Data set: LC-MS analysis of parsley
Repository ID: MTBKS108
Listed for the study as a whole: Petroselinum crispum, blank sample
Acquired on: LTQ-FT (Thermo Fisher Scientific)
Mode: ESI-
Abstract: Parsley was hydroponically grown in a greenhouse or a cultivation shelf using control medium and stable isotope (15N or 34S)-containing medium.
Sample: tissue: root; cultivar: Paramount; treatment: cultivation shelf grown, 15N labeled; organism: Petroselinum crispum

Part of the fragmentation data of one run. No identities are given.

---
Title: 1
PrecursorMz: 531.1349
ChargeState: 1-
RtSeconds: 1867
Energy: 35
masses: [178.0732,193.0066,485.1577,513.0523]
heights: [7,100,4,5]

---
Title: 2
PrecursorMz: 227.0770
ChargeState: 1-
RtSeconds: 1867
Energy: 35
masses: [181.1200]
heights: [100]

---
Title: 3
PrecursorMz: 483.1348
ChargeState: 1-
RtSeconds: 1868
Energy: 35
masses: [439.2234]
heights: [100]

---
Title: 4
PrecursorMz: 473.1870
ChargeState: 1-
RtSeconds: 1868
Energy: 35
masses: [309.1924,427.3336]
heights: [10,100]

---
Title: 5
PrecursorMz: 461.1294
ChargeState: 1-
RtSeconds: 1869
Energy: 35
masses: [193.0880,337.1013,355.1227,417.2997]
heights: [18,69,100,6]

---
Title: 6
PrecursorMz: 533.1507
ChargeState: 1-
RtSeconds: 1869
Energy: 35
masses: [174.9908,193.1078,194.1852,195.0415,337.1368,357.2449,471.3750,489.2640,515.3003]
heights: [4,4,5,100,25,9,12,5,20]

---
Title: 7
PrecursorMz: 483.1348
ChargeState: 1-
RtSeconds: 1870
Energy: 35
masses: [439.2522]
heights: [100]

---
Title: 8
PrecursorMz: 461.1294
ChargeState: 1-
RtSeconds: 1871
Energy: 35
masses: [193.0070,337.1721,355.1110,417.1823]
heights: [17,63,100,5]

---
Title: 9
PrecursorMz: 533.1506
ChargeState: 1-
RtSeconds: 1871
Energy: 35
masses: [174.9541,195.1189,277.0342,337.2325,357.1640,471.3486,489.1998,515.2492]
heights: [4,100,4,43,8,10,4,28]

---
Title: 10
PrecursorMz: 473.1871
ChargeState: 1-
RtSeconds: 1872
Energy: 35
masses: [309.0926,427.2662,455.1892]
heights: [17,100,3]

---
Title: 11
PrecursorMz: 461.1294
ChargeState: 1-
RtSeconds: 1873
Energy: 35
masses: [193.0424,337.1495,345.2635,355.1170,417.2677]
heights: [17,61,3,100,3]

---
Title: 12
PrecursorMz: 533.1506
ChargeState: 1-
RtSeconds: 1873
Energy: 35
masses: [193.0283,195.0152,277.0860,337.2382,357.3038,471.2892,515.2593]
heights: [3,100,4,27,7,14,25]

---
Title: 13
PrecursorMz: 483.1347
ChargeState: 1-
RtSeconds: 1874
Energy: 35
masses: [321.1920,439.2600,440.3196,465.2527]
heights: [4,100,73,9]

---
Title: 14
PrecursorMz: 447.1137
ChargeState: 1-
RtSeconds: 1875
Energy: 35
masses: [132.9609,135.0331,150.9871,151.9682,153.0420,161.0693,163.0645,174.9421,177.0544,178.9828,187.1641,193.0519,206.9841,217.0575,219.0763,225.1090,237.2055,271.0734,297.0978,315.2228,401.0735,403.1418,428.7563,429.3634]
heights: [5,6,24,45,12,22,49,5,26,27,6,7,28,3,12,7,6,45,20,100,4,31,6,15]

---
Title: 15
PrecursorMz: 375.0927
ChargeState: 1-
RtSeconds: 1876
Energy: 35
masses: [111.0454,145.0422,167.0968,179.1228,195.1741,203.1348,208.0439,213.1160,219.0229,222.9590,243.2008,259.2837,287.2009,289.1071,309.6673,329.0294,331.0883,337.1223,339.1886,345.2050,353.2471,355.0805,357.1996]
heights: [3,4,5,8,10,8,5,9,9,6,6,4,19,12,6,100,32,4,5,5,6,4,33]

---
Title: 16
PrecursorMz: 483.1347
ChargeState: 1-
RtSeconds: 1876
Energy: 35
masses: [321.2561,439.2831,440.3656,465.3311]
heights: [3,100,84,5]

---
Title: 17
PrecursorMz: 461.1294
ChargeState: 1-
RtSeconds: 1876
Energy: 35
masses: [193.0779,337.1704,338.1422,345.2497,355.1072,356.1378,417.2344]
heights: [12,52,9,4,100,14,3]

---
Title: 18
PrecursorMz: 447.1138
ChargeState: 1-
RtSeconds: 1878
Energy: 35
masses: [151.0282,152.0121,153.0446,160.9900,163.0478,174.8092,177.0439,179.0348,193.0612,205.2276,207.0829,217.2448,219.0470,225.1460,237.1830,253.2257,271.0820,297.0659,315.1722,403.2595,429.3099]
heights: [25,34,10,18,43,5,22,20,7,5,30,4,13,4,14,4,47,23,100,17,20]

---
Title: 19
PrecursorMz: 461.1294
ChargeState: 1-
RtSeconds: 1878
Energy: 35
masses: [193.0080,337.1602,338.1357,345.2676,355.1473,356.1276]
heights: [12,48,9,4,100,13]

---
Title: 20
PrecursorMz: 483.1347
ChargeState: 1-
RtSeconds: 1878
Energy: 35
masses: [159.0243,321.1320,339.1888,439.2559,440.3366,465.2542]
heights: [4,6,6,90,100,13]

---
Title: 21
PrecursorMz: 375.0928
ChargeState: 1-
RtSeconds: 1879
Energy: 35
masses: [110.8803,113.1089,125.1032,132.9949,134.9660,159.0687,166.8563,170.9961,172.9305,179.0729,194.1177,195.0550,197.2461,203.0632,213.0455,227.0646,229.2437,245.2526,253.1990,277.2165,279.1418,289.1310,314.9140,329.1728,331.1242,339.2722,345.0690,357.2398,360.3205]
heights: [14,5,12,3,5,10,5,5,6,6,7,10,6,9,10,12,4,3,13,5,3,8,15,100,42,5,9,23,3]

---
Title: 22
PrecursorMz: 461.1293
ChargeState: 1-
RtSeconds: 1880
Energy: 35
masses: [193.0313,337.1648,338.1349,345.2343,355.1050,356.1293,417.2317,443.1660]
heights: [13,53,15,9,100,21,4,3]

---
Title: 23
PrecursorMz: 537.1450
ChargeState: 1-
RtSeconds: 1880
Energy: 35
masses: [329.1469,343.0101,357.3344,361.1934,451.2422,490.4446,491.1068,493.4805,501.0613,519.2264]
heights: [100,8,4,13,6,25,70,4,8,20]

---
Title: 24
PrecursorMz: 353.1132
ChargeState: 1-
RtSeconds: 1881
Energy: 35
masses: [138.9169,221.0077,261.2849,279.1519,291.1339,293.0939,305.1823,309.1201,323.0858,335.0273]
heights: [10,4,13,12,100,6,8,14,9,35]

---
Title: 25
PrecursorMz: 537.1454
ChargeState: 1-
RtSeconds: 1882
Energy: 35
masses: [329.1827,357.2193,361.2161,375.2626,395.1037,451.2057,490.8629,493.2631,499.1102,519.3688]
heights: [100,3,6,4,3,7,69,10,4,5]

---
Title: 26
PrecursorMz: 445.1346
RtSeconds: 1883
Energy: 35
masses: [161.0384,269.0809,401.2245]
heights: [8,4,100]

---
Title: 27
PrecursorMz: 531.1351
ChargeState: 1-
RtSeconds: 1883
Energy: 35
masses: [178.0530,193.0156,337.3118,485.1371]
heights: [5,100,5,6]

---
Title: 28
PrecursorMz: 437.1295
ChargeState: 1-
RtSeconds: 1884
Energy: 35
masses: [240.9427,391.2550,393.1801]
heights: [9,100,5]

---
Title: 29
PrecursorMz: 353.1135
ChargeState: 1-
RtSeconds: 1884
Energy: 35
masses: [138.9754,171.0852,184.0640,185.0640,221.0729,261.0500,279.1717,291.1000,293.2802,305.2016,307.0442,308.9926,323.2119,334.9550]
heights: [9,4,4,3,3,12,10,100,5,18,5,20,6,34]

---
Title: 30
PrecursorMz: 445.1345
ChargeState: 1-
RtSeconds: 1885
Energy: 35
masses: [160.9883,269.0039,401.2379]
heights: [7,3,100]

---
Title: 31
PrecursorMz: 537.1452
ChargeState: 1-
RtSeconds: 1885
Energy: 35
masses: [329.2147,490.3677,490.9863,519.1738]
heights: [100,18,54,10]

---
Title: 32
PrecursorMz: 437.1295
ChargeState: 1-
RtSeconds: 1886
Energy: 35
masses: [241.0635,391.1927]
heights: [7,100]

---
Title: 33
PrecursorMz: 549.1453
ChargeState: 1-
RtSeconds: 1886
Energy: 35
masses: [249.1425,267.1916,369.2978,387.2111,429.0123,503.1346,531.2134]
heights: [56,20,27,100,8,10,7]

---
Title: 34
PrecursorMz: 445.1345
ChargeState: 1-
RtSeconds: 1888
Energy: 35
masses: [160.9323,269.0789,401.1755]
heights: [7,4,100]

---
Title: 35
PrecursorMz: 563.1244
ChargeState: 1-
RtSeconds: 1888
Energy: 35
masses: [519.2598]
heights: [100]

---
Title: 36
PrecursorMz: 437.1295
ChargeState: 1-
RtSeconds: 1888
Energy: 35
masses: [240.9456,391.1599,393.1971]
heights: [6,100,4]

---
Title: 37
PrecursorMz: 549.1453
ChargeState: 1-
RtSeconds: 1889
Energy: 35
masses: [249.0779,267.0940,369.2254,387.1503,429.1245,433.3089,489.1384,505.3066,531.1787]
heights: [46,18,15,100,8,3,3,6,7]

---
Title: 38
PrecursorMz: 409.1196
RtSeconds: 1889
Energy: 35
masses: [129.0014,145.0309,180.9517,213.0604,241.0534,256.9882,274.1544,275.1840,279.0623,291.1358,308.1196,309.1294,363.2203,390.4582,391.1627]
heights: [3,4,11,6,62,81,8,100,7,10,3,76,6,7,36]

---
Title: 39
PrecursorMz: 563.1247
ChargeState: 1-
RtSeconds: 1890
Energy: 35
masses: [519.2950]
heights: [100]

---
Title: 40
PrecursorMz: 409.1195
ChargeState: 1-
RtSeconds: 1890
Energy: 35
masses: [128.9563,145.0338,181.0356,213.1205,241.0011,257.1885,275.1154,279.0576,291.1550,309.1406,363.3653,390.2237,391.2314]
heights: [4,6,9,6,59,84,100,8,11,84,4,4,36]
